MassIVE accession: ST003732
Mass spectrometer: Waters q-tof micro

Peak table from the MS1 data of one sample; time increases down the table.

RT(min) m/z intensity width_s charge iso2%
3.00 772.547 4.0e3 2 - -
3.00 566.455 2.2e3 3 1 -
3.03 726.510 2.3e3 3 - -
3.05 383.331 3.6e3 3 1 -
3.05 814.537 1.8e3 3 1 -
3.06 798.564 4.5e3 3 1 -
3.06 736.551 1.5e3 3 1 -
3.06 702.509 4.6e3 4 - -
3.07 775.568 2.8e3 4 - -
3.07 726.500 2.1e3 2 - -
3.09 774.565 5.8e3 4 - -
3.11 750.565 4.1e3 2 1 -
3.11 676.501 1.7e3 1 - -
3.11 828.569 1.8e3 3 - -
3.14 777.573 2.1e3 3 - -
3.14 800.577 1.5e3 3 - -
3.14 777.587 2.2e3 3 - -
3.14 385.275 1.6e3 2 1 -
3.15 339.288 1.7e3 4 - -
3.16 752.523 5.6e3 3 1 -
3.18 828.555 5.4e3 4 1 16
3.20 338.344 3.0e3 2 - -
3.20 661.528 3.4e3 3 1 -
3.20 623.503 3.3e3 7 - -
3.20 854.571 2.6e3 2 1 -
3.21 780.556 1.9e3 1 - -
3.21 338.342 3.4e3 26 - -
3.22 724.549 4.0e3 2 - -
3.22 780.545 2.2e3 4 - -
3.22 624.507 1.4e3 4 - -
3.23 664.493 2.4e3 3 1 -
3.23 746.533 1.9e3 2 - -
3.23 725.550 2.1e3 2 1 -
3.24 879.571 5.5e3 3 - -
3.24 708.554 1.8e3 4 1 -
3.24 430.378 4.7e3 3 - -
3.24 470.367 1.9e3 3 - -
3.25 719.564 1.7e3 2 - -
3.25 429.373 1.0e4 3 - -
3.25 469.364 4.7e3 3 - -
3.25 485.338 1.5e3 2 1 -
3.27 730.532 1.9e3 5 - -
3.28 658.476 2.4e3 2 1 -
3.28 690.506 1.8e3 6 - -
3.28 793.573 1.4e3 2 - -
3.28 687.544 2.8e3 3 - -
3.28 746.533 1.9e3 3 1 -
3.29 719.571 2.4e3 4 1 -
3.29 732.553 1.4e3 4 - -
3.29 599.507 1.4e3 3 - -
3.30 818.590 3.2e3 4 1 -
3.31 700.491 5.3e3 4 1 -
3.31 800.578 3.0e3 3 - -
3.31 776.520 1.5e3 4 - -
3.32 734.549 1.4e3 2 - -
3.33 662.512 5.6e3 3 1 -
3.33 712.528 4.3e3 3 1 17
3.33 738.542 1.7e3 3 1 -
3.33 826.533 1.6e3 3 1 -
3.36 703.509 2.5e3 2 - -
3.36 788.525 1.5e3 1 - -
3.36 104.107 1.4e3 3 - -
3.37 496.339 2.1e3 2 1 -
3.37 726.505 1.6e3 4 1 -
3.38 366.373 3.5e3 3 1 -
3.38 748.549 2.4e3 2 1 -
3.38 788.520 2.2e3 2 1 -
3.38 690.513 1.5e3 3 - -
3.38 772.547 5.1e3 3 1 25
3.39 826.566 1.4e3 1 - -
3.40 340.357 2.9e3 3 1 -
3.40 690.502 1.6e3 2 - -
3.40 773.541 2.1e3 2 - -
3.40 800.522 3.9e3 3 - -
3.40 816.491 1.8e3 3 1 -
3.40 801.638 1.5e3 1 - -
3.41 876.553 8.0e3 3 1 14
3.41 717.548 6.0e3 3 1 -
3.41 892.524 4.0e3 3 - -
3.41 792.496 2.1e3 3 1 20
3.41 802.596 2.1e3 3 1 -
3.41 776.518 3.6e3 4 1 -
3.41 623.497 2.3e3 1 - -
3.41 339.290 2.3e3 4 - -
3.41 724.489 1.8e3 3 - -
3.42 801.525 2.1e3 2 - -
3.42 495.345 1.5e3 2 - -
3.42 893.530 2.3e3 3 - -
3.42 479.368 2.2e3 3 1 -
3.42 802.525 2.0e3 2 - -
3.42 623.505 2.5e3 3 - -
3.43 663.515 1.8e3 2 1 -
3.43 766.534 2.2e3 2 - -
3.44 776.579 9.6e3 4 1 -
3.44 818.509 2.4e3 3 - -
3.44 918.545 2.3e3 2 1 -
3.44 798.559 2.3e3 3 - -
3.44 902.568 3.7e3 3 1 30
3.44 909.533 1.6e3 4 - -
3.44 766.469 2.1e3 2 1 -
